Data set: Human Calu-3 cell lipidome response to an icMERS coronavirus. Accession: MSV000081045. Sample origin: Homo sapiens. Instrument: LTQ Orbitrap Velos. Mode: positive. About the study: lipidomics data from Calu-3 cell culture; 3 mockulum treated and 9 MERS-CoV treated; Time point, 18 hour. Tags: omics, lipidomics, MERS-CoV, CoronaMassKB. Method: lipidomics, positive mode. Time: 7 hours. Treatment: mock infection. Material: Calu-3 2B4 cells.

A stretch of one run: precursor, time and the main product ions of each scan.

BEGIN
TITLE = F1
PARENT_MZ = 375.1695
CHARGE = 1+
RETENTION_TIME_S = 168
263.046; 100,
319.109; 93,
375.171; 24
END

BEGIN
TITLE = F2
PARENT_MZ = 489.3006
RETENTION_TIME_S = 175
375.203; 1,
376.202; 9,
377.185; 13,
431.364; 4,
432.321; 34,
433.263; 100,
471.335; 1
END

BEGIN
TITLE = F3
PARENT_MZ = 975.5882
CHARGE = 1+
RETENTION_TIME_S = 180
319.132; 12,
375.166; 42,
376.169; 58,
377.192; 16,
431.210; 29,
432.315; 34,
433.228; 21,
487.329; 73,
488.340; 100,
489.339; 46
END

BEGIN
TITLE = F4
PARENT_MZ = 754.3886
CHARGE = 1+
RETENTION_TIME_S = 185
268.025; 100,
392.340; 4,
613.634; 4,
655.519; 7,
687.439; 3,
709.519; 4,
719.419; 13,
736.579; 19,
737.482; 60,
742.961; 6
END

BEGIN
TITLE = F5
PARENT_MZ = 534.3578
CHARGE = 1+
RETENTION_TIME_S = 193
319.108; 5,
320.111; 13,
321.115; 10,
375.169; 16,
376.174; 81,
377.177; 100,
432.237; 17,
433.239; 31,
478.018; 2,
489.302; 6
END

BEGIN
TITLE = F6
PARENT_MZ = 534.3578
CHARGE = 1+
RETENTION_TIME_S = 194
377.305; 1,
431.279; 3,
432.312; 15,
433.298; 20,
487.513; 5,
488.424; 42,
489.360; 100,
490.261; 1,
516.476; 1,
517.373; 2
END

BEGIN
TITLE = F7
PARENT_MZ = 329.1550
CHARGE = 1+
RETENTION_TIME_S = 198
122.975; 14,
136.979; 26,
181.066; 19,
183.046; 20,
195.098; 30,
197.071; 42,
239.076; 5,
247.034; 5,
255.127; 100,
269.182; 7
END

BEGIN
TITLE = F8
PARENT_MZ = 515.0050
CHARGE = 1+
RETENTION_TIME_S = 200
104.992; 31,
186.995; 100,
268.998; 46
END

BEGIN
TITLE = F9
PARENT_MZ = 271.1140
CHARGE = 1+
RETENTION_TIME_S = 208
123.078; 20,
137.041; 28,
138.029; 12,
139.069; 35,
183.204; 13,
197.071; 100,
199.178; 25,
225.184; 9,
253.160; 38,
254.265; 18
END

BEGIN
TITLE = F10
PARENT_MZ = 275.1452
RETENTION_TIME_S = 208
128.953; 100,
234.917; 11,
275.145; 36
END

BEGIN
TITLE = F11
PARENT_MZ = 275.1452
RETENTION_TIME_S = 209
128.999; 41,
201.135; 29,
204.110; 12,
215.096; 11,
229.224; 45,
231.080; 17,
239.142; 10,
242.285; 20,
257.133; 100,
258.199; 96
END

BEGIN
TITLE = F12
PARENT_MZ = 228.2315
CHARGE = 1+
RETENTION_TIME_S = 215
109.009; 10,
130.086; 11,
164.980; 19,
168.875; 11,
170.118; 40,
171.194; 18,
185.158; 18,
193.169; 36,
210.189; 100,
211.171; 81
END

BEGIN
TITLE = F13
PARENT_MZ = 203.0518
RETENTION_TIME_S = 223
101.979; 3,
102.091; 9,
109.924; 4,
116.849; 4,
128.953; 7,
150.041; 6,
175.056; 3,
175.074; 4,
185.179; 4,
203.052; 100
END

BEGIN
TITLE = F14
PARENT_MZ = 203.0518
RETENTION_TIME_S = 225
75.058; 14,
102.080; 100,
103.135; 30,
116.065; 11,
139.130; 12,
147.050; 9,
150.067; 11,
171.142; 10,
185.155; 53,
186.139; 46
END

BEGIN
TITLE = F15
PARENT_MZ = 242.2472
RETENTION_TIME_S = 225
167.004; 1,
168.807; 1,
210.110; 1,
224.126; 2,
242.247; 100
END

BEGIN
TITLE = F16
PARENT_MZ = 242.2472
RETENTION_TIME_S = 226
132.988; 15,
136.070; 13,
184.055; 10,
185.069; 15,
186.167; 11,
197.115; 16,
210.122; 12,
224.084; 85,
225.194; 100,
226.140; 12
END

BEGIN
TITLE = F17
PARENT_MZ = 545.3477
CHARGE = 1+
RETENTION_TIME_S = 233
171.073; 17,
351.325; 15,
353.260; 15,
373.107; 14,
471.228; 14,
487.263; 59,
487.919; 16,
527.451; 100,
528.464; 12,
536.577; 14
END

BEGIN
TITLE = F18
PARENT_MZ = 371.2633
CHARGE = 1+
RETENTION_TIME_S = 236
89.004; 6,
132.939; 18,
171.085; 100,
176.994; 16,
221.050; 6,
239.041; 6,
283.149; 8,
327.193; 9,
353.222; 11,
354.289; 6
END

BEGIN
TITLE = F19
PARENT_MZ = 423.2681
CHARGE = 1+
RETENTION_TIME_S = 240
213.091; 11,
215.096; 12,
329.158; 42,
335.284; 12,
342.242; 12,
347.249; 100,
363.317; 20,
365.308; 61,
405.246; 88,
414.666; 40
END

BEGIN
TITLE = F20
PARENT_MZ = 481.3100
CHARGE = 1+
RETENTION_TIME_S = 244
123.026; 8,
157.045; 9,
369.218; 16,
387.083; 22,
405.190; 54,
421.210; 8,
423.248; 33,
463.217; 28,
464.343; 39,
472.879; 100
END

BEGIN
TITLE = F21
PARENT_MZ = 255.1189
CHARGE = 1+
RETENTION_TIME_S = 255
122.934; 30,
136.948; 15,
138.057; 6,
140.062; 9,
181.048; 45,
195.097; 100,
197.059; 8,
223.157; 4,
237.150; 33,
238.150; 4
END

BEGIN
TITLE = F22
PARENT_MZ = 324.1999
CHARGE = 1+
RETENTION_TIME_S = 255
128.953; 100,
184.888; 38,
245.884; 29,
266.109; 30,
289.178; 92,
301.823; 28,
305.220; 36,
306.204; 29,
306.228; 51,
307.190; 49
END

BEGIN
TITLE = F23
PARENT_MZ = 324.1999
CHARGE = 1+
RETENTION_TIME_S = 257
193.041; 18,
251.209; 17,
253.235; 11,
265.129; 20,
267.152; 20,
279.135; 10,
288.277; 20,
289.316; 21,
306.257; 100,
307.236; 53
END

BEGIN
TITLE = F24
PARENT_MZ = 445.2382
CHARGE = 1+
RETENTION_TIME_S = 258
136.902; 13,
180.994; 37,
195.012; 59,
253.058; 64,
255.078; 23,
311.179; 24,
313.139; 84,
371.198; 100,
385.255; 72,
429.108; 34
END

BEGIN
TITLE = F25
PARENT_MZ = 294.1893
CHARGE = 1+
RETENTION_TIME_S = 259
123.065; 7,
170.107; 9,
184.146; 7,
231.174; 7,
236.068; 20,
241.293; 8,
258.134; 5,
259.156; 16,
276.185; 66,
277.182; 100
END

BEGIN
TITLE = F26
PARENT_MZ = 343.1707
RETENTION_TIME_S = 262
122.935; 18,
136.956; 11,
181.015; 19,
182.978; 9,
195.049; 21,
197.056; 13,
210.991; 13,
255.119; 100,
269.119; 34,
325.300; 12
END

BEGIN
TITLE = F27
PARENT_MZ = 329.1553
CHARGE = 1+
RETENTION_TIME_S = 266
122.984; 12,
136.985; 25,
138.971; 6,
181.060; 18,
183.024; 25,
195.086; 25,
197.081; 49,
255.097; 100,
269.171; 13,
311.191; 8
END

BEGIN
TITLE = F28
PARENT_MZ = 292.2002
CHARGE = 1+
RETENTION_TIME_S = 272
143.039; 22,
152.084; 5,
170.079; 23,
184.168; 5,
209.128; 44,
218.182; 6,
239.204; 15,
257.246; 31,
274.233; 77,
275.257; 100
END

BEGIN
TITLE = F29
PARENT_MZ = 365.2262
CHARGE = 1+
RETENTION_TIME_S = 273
99.045; 4,
128.953; 4,
172.167; 4,
174.148; 55,
248.052; 4,
277.176; 6,
292.203; 5,
307.151; 19,
320.196; 100,
347.180; 8
END

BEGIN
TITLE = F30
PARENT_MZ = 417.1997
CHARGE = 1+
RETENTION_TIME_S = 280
123.049; 33,
255.171; 28,
307.347; 29,
308.269; 75,
329.271; 94,
332.233; 35,
333.119; 28,
359.343; 39,
399.398; 100,
400.254; 35
END

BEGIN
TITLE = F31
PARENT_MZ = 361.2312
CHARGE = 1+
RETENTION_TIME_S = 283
197.156; 13,
251.170; 26,
253.026; 27,
269.112; 20,
276.157; 14,
301.174; 15,
303.141; 24,
329.315; 16,
343.203; 100,
344.331; 26
END

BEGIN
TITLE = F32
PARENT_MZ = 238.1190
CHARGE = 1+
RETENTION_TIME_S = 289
98.097; 3,
156.047; 100,
160.965; 1,
179.142; 2,
180.040; 30,
202.185; 1,
203.117; 7,
206.102; 1,
220.103; 15,
221.070; 19
END

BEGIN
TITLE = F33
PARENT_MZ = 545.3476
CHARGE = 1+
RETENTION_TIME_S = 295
253.207; 23,
281.086; 24,
295.176; 27,
353.265; 26,
413.365; 25,
471.341; 52,
485.177; 44,
527.328; 100,
528.402; 39,
536.580; 74
END

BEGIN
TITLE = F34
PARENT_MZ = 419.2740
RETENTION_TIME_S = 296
148.978; 15,
275.151; 59,
320.253; 19,
359.136; 23,
361.136; 38,
363.083; 36,
373.776; 20,
374.397; 47,
401.221; 100,
402.293; 16
END

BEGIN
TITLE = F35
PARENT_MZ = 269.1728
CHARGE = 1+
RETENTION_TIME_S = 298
109.101; 16,
123.116; 15,
153.091; 9,
163.148; 15,
165.163; 27,
195.099; 10,
209.153; 25,
233.153; 10,
251.163; 14,
269.170; 100
END

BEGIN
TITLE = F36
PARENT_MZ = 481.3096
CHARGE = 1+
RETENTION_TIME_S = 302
95.085; 41,
99.044; 50,
123.080; 100,
157.086; 53,
168.971; 37,
181.120; 44,
195.101; 36,
200.253; 35,
241.246; 37,
407.233; 69
END

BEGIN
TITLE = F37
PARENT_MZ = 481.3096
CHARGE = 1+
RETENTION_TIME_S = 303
122.974; 12,
157.075; 23,
215.132; 12,
369.256; 22,
387.193; 58,
405.235; 100,
421.317; 14,
423.242; 80,
463.342; 22,
464.381; 7
END

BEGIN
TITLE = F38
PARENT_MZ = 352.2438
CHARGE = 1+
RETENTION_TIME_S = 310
194.147; 20,
208.140; 11,
222.191; 12,
252.227; 16,
292.152; 17,
306.347; 16,
308.287; 12,
316.387; 13,
334.275; 100,
335.247; 77
END

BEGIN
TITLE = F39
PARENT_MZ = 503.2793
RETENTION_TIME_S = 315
181.116; 18,
195.028; 65,
239.157; 23,
253.112; 82,
311.168; 68,
369.274; 40,
371.253; 63,
429.335; 100,
443.358; 60,
485.497; 17
END

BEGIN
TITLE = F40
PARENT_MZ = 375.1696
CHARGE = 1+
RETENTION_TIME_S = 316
263.046; 56,
291.169; 1,
319.108; 100,
375.171; 45
END

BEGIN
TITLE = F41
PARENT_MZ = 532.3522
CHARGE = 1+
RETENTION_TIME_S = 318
319.108; 3,
375.171; 100,
431.233; 87,
487.296; 34,
532.350; 6
END

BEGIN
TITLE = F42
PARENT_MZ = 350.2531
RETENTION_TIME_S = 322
183.171; 7,
220.176; 14,
250.140; 12,
276.290; 9,
279.134; 8,
287.176; 10,
292.237; 100,
293.114; 15,
332.174; 83,
333.182; 34
END

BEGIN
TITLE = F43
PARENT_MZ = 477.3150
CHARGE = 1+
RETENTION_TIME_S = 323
365.410; 38,
367.383; 25,
378.362; 66,
383.168; 34,
401.296; 49,
417.117; 21,
419.324; 74,
445.483; 35,
459.424; 100,
460.308; 65
END

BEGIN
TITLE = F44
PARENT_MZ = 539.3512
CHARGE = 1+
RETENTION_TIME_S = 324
123.034; 15,
181.126; 15,
215.016; 43,
427.378; 14,
445.332; 69,
463.296; 100,
479.313; 10,
481.374; 51,
521.415; 20,
522.246; 16
END

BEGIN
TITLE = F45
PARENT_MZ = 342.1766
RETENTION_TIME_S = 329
198.199; 16,
209.097; 17,
254.191; 35,
279.225; 27,
282.305; 41,
284.290; 23,
307.335; 18,
324.291; 100,
325.307; 100,
327.291; 29
END

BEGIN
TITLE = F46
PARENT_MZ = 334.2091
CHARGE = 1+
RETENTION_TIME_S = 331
250.043; 4,
251.166; 20,
260.100; 8,
274.090; 3,
275.184; 2,
293.250; 5,
299.312; 3,
302.134; 5,
316.204; 100,
317.254; 9
END

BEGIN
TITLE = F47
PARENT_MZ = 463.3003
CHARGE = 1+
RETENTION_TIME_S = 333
157.034; 11,
171.128; 47,
172.079; 17,
297.053; 23,
369.270; 26,
387.258; 30,
403.303; 20,
405.243; 64,
445.259; 100,
446.269; 49
END

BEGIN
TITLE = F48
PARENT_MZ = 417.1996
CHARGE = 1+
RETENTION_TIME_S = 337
329.184; 19,
332.114; 11,
357.242; 14,
358.664; 14,
359.414; 13,
381.381; 11,
399.374; 100,
400.362; 19,
408.830; 19,
409.443; 16
END

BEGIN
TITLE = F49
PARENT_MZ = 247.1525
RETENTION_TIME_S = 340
112.973; 48,
130.967; 81,
135.059; 15,
149.039; 27,
187.166; 16,
189.160; 66,
201.119; 21,
205.159; 22,
219.069; 30,
229.110; 100
END

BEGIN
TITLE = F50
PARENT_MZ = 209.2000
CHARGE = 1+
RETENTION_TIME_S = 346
113.020; 6,
123.102; 26,
135.058; 10,
149.033; 29,
151.105; 10,
153.052; 6,
163.113; 11,
173.124; 10,
191.092; 100,
192.066; 6
END

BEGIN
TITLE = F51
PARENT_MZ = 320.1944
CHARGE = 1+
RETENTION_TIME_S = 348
194.991; 4,
237.115; 27,
246.082; 12,
263.065; 17,
264.038; 40,
275.192; 7,
301.297; 38,
302.185; 58,
303.167; 32,
320.197; 100
END

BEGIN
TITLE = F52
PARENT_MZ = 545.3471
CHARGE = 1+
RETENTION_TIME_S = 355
295.254; 51,
353.272; 48,
369.276; 51,
413.339; 51,
429.232; 70,
471.486; 83,
485.398; 83,
487.165; 63,
527.567; 100,
528.480; 47
END

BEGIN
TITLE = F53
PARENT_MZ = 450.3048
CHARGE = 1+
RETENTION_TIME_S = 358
292.231; 6,
390.159; 6,
391.352; 11,
392.300; 100,
393.247; 6,
394.126; 12,
405.364; 6,
432.260; 26,
433.334; 16,
450.300; 13
END

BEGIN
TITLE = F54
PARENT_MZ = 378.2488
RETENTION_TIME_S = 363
277.155; 3,
286.152; 2,
292.201; 39,
304.201; 5,
320.197; 1,
332.233; 6,
360.227; 100
END

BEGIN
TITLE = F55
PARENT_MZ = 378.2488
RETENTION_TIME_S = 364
292.156; 100,
293.367; 1,
304.288; 5,
320.226; 2,
322.202; 3,
332.311; 2,
334.032; 2,
342.238; 2,
360.190; 74,
361.144; 12
END

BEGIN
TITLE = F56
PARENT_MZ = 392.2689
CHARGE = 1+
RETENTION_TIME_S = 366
289.201; 12,
290.205; 8,
292.201; 100,
307.212; 29,
308.215; 17,
373.259; 9,
374.263; 7,
392.274; 12
END

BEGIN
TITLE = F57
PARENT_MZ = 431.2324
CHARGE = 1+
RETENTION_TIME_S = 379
98.984; 12,
181.065; 1,
195.136; 2,
208.953; 3,
263.046; 7,
274.098; 8,
319.108; 57,
375.171; 100,
384.223; 2,
431.233; 3
END

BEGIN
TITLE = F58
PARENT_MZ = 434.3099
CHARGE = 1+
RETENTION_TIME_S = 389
332.256; 9,
333.174; 54,
374.232; 7,
376.263; 100,
377.201; 7,
378.171; 11,
389.196; 30,
392.336; 9,
416.266; 38,
417.317; 10
END

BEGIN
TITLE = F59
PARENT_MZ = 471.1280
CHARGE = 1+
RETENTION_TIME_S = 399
195.071; 38,
281.181; 24,
339.217; 35,
353.275; 23,
397.155; 44,
411.289; 60,
413.262; 36,
452.436; 33,
453.399; 100,
454.418; 27
END

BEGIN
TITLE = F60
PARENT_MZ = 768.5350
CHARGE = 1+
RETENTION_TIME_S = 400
292.269; 31,
376.257; 23,
392.188; 100,
393.310; 47,
465.401; 40,
485.330; 36,
627.623; 26,
670.556; 48,
751.042; 69,
751.683; 31
END

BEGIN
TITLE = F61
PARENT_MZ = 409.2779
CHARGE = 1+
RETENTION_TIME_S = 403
277.241; 7,
292.297; 7,
293.190; 13,
309.188; 8,
335.289; 5,
349.305; 14,
351.194; 9,
363.358; 5,
391.303; 25,
392.327; 100
END

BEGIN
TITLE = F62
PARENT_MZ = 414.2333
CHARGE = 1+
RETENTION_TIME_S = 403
100.111; 56,
103.075; 51,
128.953; 53,
174.088; 33,
211.106; 85,
244.847; 33,
301.140; 100,
330.218; 96,
355.247; 56,
397.240; 42
END

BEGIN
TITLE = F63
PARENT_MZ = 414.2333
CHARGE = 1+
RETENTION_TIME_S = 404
283.244; 9,
297.279; 8,
330.107; 9,
354.314; 9,
355.363; 15,
356.289; 14,
379.237; 10,
396.319; 18,
397.206; 41,
414.239; 100
END

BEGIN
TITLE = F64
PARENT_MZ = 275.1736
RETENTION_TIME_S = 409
149.071; 15,
153.076; 9,
215.152; 13,
219.079; 100,
229.155; 22,
233.157; 14,
239.223; 11,
247.140; 31,
257.146; 96,
258.227; 20
END

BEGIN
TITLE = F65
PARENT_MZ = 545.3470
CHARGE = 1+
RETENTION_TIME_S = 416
170.040; 54,
295.224; 32,
353.364; 45,
369.247; 46,
376.230; 100,
413.333; 44,
429.293; 66,
471.444; 83,
485.493; 66,
527.267; 37
END

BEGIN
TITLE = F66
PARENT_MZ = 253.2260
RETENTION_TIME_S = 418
123.035; 7,
193.036; 10,
195.169; 10,
197.126; 5,
207.184; 6,
211.107; 6,
217.219; 26,
225.220; 17,
235.151; 100,
236.196; 12
END

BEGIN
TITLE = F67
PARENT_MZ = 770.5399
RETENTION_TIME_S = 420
394.384; 30,
395.322; 56,
531.386; 31,
547.343; 28,
638.671; 30,
642.229; 24,
672.619; 32,
710.497; 38,
752.789; 100,
753.467; 45
END

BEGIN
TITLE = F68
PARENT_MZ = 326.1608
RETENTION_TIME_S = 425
243.066; 36,
252.211; 9,
267.176; 8,
280.046; 8,
281.270; 21,
290.287; 16,
291.289; 15,
294.244; 13,
308.314; 100,
309.302; 49
END

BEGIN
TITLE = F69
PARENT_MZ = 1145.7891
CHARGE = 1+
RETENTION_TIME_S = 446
787.637; 33,
877.662; 25,
1005.743; 21,
1058.154; 41,
1060.815; 37,
1080.758; 32,
1083.976; 22,
1090.708; 26,
1097.182; 100,
1114.552; 39
END

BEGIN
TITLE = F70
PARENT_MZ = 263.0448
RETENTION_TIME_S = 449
123.097; 14,
141.035; 23,
149.006; 13,
175.130; 11,
177.032; 23,
201.081; 12,
217.087; 5,
221.125; 6,
244.195; 9,
245.125; 100
END

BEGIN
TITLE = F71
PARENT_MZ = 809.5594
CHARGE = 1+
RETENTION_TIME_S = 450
376.304; 10,
433.493; 26,
434.216; 100,
532.457; 11,
624.532; 12,
625.736; 20,
723.499; 18,
750.982; 11,
791.535; 29,
792.510; 14
END

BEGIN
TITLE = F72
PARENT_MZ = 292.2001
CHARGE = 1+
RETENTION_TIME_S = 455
170.143; 8,
184.159; 6,
209.120; 49,
210.041; 17,
218.090; 6,
239.233; 9,
257.186; 22,
273.229; 5,
274.258; 56,
275.219; 100
END

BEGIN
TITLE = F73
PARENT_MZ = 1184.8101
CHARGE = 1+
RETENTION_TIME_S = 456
531.529; 41,
797.932; 49,
871.540; 49,
1037.290; 28,
1098.197; 29,
1100.321; 100,
1123.634; 44,
1124.778; 47,
1140.445; 47,
1182.460; 39
END

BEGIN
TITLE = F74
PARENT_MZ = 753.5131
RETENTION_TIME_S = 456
263.765; 3,
302.170; 3,
357.966; 2,
376.258; 65,
377.261; 100,
378.264; 59,
383.095; 3,
403.829; 2,
531.258; 6,
658.118; 3
END

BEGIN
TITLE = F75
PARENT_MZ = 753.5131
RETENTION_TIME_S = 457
376.255; 59,
377.267; 100,
378.263; 62
END

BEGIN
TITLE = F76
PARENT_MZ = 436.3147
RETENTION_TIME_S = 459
335.226; 6,
376.230; 34,
377.232; 100,
378.280; 36,
379.328; 5,
400.412; 6,
404.300; 7,
410.985; 5,
418.187; 29,
419.272; 20
END

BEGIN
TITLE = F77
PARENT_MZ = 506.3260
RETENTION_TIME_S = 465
130.157; 4,
195.036; 8,
318.238; 4,
363.679; 3,
375.175; 4,
376.174; 42,
377.177; 66,
432.236; 25,
433.239; 100,
489.302; 59
END

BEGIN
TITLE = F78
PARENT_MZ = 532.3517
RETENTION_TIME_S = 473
157.130; 3,
375.308; 1,
376.318; 3,
377.336; 5,
431.284; 24,
472.483; 1,
487.297; 100,
514.304; 2
END

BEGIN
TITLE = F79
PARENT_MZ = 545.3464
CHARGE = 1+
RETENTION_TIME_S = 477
170.058; 45,
355.281; 14,
376.308; 100,
429.349; 21,
459.945; 17,
471.313; 31,
485.310; 73,
487.398; 15,
526.874; 29,
528.521; 16
END

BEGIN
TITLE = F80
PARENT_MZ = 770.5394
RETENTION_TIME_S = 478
395.283; 78,
398.404; 36,
531.418; 90,
563.772; 64,
673.325; 71,
683.782; 36,
685.492; 34,
712.467; 48,
752.636; 100,
753.551; 86
END

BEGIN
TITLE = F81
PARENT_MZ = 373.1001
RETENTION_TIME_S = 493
310.312; 31,
313.234; 60,
315.239; 29,
329.008; 42,
337.380; 43,
338.267; 29,
341.253; 32,
354.383; 33,
355.340; 99,
356.253; 100
END

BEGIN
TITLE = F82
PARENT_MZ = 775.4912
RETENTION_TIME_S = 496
398.240; 59,
399.243; 100,
400.246; 58
END

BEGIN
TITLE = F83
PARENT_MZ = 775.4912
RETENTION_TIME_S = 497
398.320; 58,
399.315; 100,
400.314; 57
END

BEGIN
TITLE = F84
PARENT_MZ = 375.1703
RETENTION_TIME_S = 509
209.089; 10,
210.038; 2,
275.260; 4,
292.226; 9,
293.202; 100,
293.969; 1,
302.193; 52,
358.258; 72
END

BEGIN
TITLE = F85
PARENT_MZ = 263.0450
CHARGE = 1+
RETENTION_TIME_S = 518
113.096; 8,
141.002; 81,
149.105; 10,
203.128; 6,
207.066; 7,
217.197; 13,
230.162; 11,
235.137; 7,
244.112; 13,
245.151; 100
END

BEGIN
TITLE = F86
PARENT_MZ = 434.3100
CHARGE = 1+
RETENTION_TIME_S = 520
164.921; 5,
195.842; 3,
210.109; 4,
244.997; 5,
254.141; 3,
350.244; 7,
376.258; 100,
378.181; 4,
416.288; 10,
434.312; 41
END

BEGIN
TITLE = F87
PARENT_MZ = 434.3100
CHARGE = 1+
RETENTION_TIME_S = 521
323.037; 5,
349.137; 5,
375.205; 5,
376.289; 100,
377.219; 7,
378.311; 18,
406.381; 4,
416.320; 37,
417.357; 15,
425.365; 4
END

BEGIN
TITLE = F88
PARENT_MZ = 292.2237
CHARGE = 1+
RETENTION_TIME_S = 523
155.993; 5,
159.143; 4,
166.156; 4,
170.094; 4,
184.109; 4,
194.090; 5,
239.161; 8,
257.215; 22,
274.229; 34,
275.201; 100
END

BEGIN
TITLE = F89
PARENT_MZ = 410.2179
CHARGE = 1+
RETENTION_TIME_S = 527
326.288; 19,
327.205; 28,
336.192; 40,
350.278; 24,
357.343; 37,
375.360; 35,
391.460; 48,
392.312; 100,
393.289; 76,
395.367; 24
END

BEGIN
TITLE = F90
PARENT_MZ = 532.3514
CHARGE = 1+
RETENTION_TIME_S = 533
319.108; 14,
375.171; 100,
431.233; 27,
487.297; 4
END

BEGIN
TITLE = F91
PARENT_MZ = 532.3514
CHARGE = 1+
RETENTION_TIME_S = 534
375.310; 1,
431.318; 23,
487.358; 100,
514.452; 2,
515.421; 1
END

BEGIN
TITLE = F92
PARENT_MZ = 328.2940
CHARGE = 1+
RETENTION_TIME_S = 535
105.033; 15,
149.060; 33,
150.062; 24,
179.104; 38,
180.108; 32,
205.085; 61,
206.089; 100,
226.885; 25,
310.152; 50,
310.273; 16
END

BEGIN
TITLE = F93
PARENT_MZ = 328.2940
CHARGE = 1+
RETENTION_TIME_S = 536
149.061; 14,
205.035; 36,
206.081; 36,
250.972; 21,
253.038; 26,
283.219; 14,
292.202; 18,
293.185; 12,
310.226; 100,
311.200; 80
END

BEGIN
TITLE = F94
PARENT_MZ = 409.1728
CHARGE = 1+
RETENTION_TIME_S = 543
255.240; 23,
321.257; 21,
327.265; 27,
336.260; 19,
349.352; 31,
351.174; 25,
390.365; 26,
391.344; 95,
392.328; 100,
394.378; 96
END

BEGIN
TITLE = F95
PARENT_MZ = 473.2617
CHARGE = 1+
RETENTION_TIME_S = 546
371.355; 10,
374.283; 13,
399.118; 16,
413.413; 18,
415.172; 19,
417.363; 13,
437.277; 20,
454.431; 13,
455.345; 100,
456.347; 63
END

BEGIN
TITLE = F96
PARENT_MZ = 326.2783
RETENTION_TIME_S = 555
164.921; 79,
196.140; 28,
249.089; 30,
262.222; 25,
266.005; 37,
266.988; 100,
290.220; 34,
291.192; 25,
308.259; 32,
309.200; 51
END

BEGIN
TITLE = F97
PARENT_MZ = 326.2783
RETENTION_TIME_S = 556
205.133; 16,
249.114; 15,
250.933; 27,
266.141; 10,
268.298; 14,
280.324; 17,
290.345; 15,
291.246; 8,
308.263; 100,
309.207; 60
END

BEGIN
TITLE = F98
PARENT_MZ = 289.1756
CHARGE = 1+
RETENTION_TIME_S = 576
106.049; 66,
149.073; 20,
227.233; 32,
228.254; 12,
229.250; 11,
233.246; 11,
243.299; 15,
245.218; 11,
261.252; 20,
271.239; 100
END

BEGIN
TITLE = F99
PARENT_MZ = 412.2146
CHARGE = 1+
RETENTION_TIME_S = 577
100.112; 1,
128.952; 1,
232.001; 1,
292.226; 1,
328.163; 1,
329.141; 1,
337.152; 1,
338.138; 1,
372.104; 1,
412.217; 100
END

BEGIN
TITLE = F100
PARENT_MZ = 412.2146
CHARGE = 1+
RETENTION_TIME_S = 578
292.270; 30,
313.327; 21,
327.131; 19,
328.244; 16,
351.186; 23,
352.185; 20,
393.335; 23,
394.340; 100,
395.338; 80,
403.415; 22
END

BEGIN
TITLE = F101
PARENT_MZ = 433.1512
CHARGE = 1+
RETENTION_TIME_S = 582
158.971; 4,
215.058; 14,
222.959; 10,
244.963; 14,
279.029; 32,
320.982; 40,
335.168; 13,
377.059; 100,
388.199; 8,
416.334; 4
END

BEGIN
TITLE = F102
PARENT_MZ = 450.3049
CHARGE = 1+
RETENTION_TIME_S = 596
365.112; 5,
390.304; 4,
392.254; 100,
393.231; 3,
394.138; 12,
404.303; 2,
405.258; 5,
415.257; 3,
432.324; 15,
433.294; 6
END

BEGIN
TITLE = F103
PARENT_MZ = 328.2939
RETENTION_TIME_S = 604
205.111; 26,
206.122; 33,
208.118; 10,
250.090; 10,
251.090; 12,
255.294; 11,
256.260; 27,
292.253; 15,
310.263; 100,
311.284; 31
END

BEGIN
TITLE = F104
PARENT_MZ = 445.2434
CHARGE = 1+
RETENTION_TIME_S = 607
277.203; 6,
325.355; 5,
341.127; 7,
360.363; 21,
385.266; 7,
387.207; 12,
399.425; 6,
427.189; 43,
428.266; 11,
429.155; 100
END

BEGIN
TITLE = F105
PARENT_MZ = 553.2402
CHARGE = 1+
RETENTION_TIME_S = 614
468.203; 5,
491.296; 4,
493.519; 7,
495.152; 100,
495.900; 6,
508.910; 4,
516.984; 4,
521.295; 6,
535.299; 16,
536.571; 9
END

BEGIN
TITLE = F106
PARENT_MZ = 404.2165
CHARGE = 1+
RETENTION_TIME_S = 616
163.077; 58,
166.026; 51,
231.217; 53,
233.118; 63,
288.302; 53,
308.861; 57,
343.157; 57,
349.055; 59,
380.156; 61,
386.273; 100
END

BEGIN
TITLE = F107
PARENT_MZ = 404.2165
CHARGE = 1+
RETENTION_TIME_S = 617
320.281; 15,
332.212; 25,
341.332; 24,
344.393; 23,
346.125; 17,
368.450; 15,
372.291; 15,
376.393; 16,
386.263; 100,
387.298; 61
END

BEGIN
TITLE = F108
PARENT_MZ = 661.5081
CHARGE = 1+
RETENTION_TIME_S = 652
474.377; 18,
475.360; 1,
522.391; 100,
531.405; 1,
549.405; 6,
587.496; 4,
614.529; 2,
643.514; 62
END

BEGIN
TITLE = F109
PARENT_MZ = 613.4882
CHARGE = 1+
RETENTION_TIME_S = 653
318.214; 100,
356.176; 15,
358.082; 23,
502.332; 13,
553.496; 29,
555.661; 18,
568.485; 14,
569.432; 13,
595.427; 28,
596.433; 27
END

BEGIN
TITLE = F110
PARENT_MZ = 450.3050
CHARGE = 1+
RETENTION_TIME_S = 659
356.071; 5,
377.310; 4,
390.272; 8,
392.336; 100,
393.145; 17,
394.173; 41,
395.202; 6,
415.432; 9,
432.390; 24,
433.395; 25
END

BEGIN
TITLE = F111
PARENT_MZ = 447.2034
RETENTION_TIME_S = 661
141.091; 3,
289.226; 4,
297.212; 4,
335.153; 3,
353.213; 71,
354.226; 3,
391.173; 100,
392.217; 4,
429.339; 5,
430.524; 4
END

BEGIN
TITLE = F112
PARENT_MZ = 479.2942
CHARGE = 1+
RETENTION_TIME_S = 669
367.335; 37,
391.333; 12,
392.326; 46,
419.304; 19,
420.694; 12,
421.387; 16,
434.757; 14,
460.520; 14,
461.372; 100,
462.394; 23
END

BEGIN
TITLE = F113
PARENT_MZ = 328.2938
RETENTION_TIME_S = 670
164.922; 5,
195.038; 5,
206.088; 6,
208.121; 6,
226.887; 6,
234.039; 5,
292.224; 100,
293.205; 5,
310.148; 6,
310.277; 8
END

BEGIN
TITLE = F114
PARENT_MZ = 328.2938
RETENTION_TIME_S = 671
207.017; 4,
208.152; 7,
209.040; 100,
251.144; 6,
253.008; 12,
283.343; 6,
292.223; 37,
293.196; 4,
310.251; 45,
311.266; 22
END

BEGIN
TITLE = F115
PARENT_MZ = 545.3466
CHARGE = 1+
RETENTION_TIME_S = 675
249.891; 15,
385.118; 10,
386.307; 10,
469.467; 20,
485.209; 10,
487.324; 15,
501.272; 11,
510.349; 14,
527.370; 87,
528.302; 100
END

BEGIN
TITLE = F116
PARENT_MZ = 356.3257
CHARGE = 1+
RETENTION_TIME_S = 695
255.198; 15,
256.214; 22,
284.336; 28,
296.310; 30,
300.327; 29,
310.381; 14,
320.296; 18,
321.309; 19,
338.275; 100,
339.311; 33
END

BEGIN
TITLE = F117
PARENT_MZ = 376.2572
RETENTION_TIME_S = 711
263.044; 3,
264.080; 2,
292.231; 3,
293.220; 11,
302.244; 4,
318.296; 6,
319.165; 30,
320.160; 100,
358.337; 9,
359.297; 2
END

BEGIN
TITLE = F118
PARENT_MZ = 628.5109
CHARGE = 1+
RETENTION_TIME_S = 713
140.054; 7,
377.281; 3,
403.353; 1,
474.454; 4,
489.455; 27,
490.467; 5,
515.560; 7,
516.463; 100,
517.448; 15,
611.457; 2
END
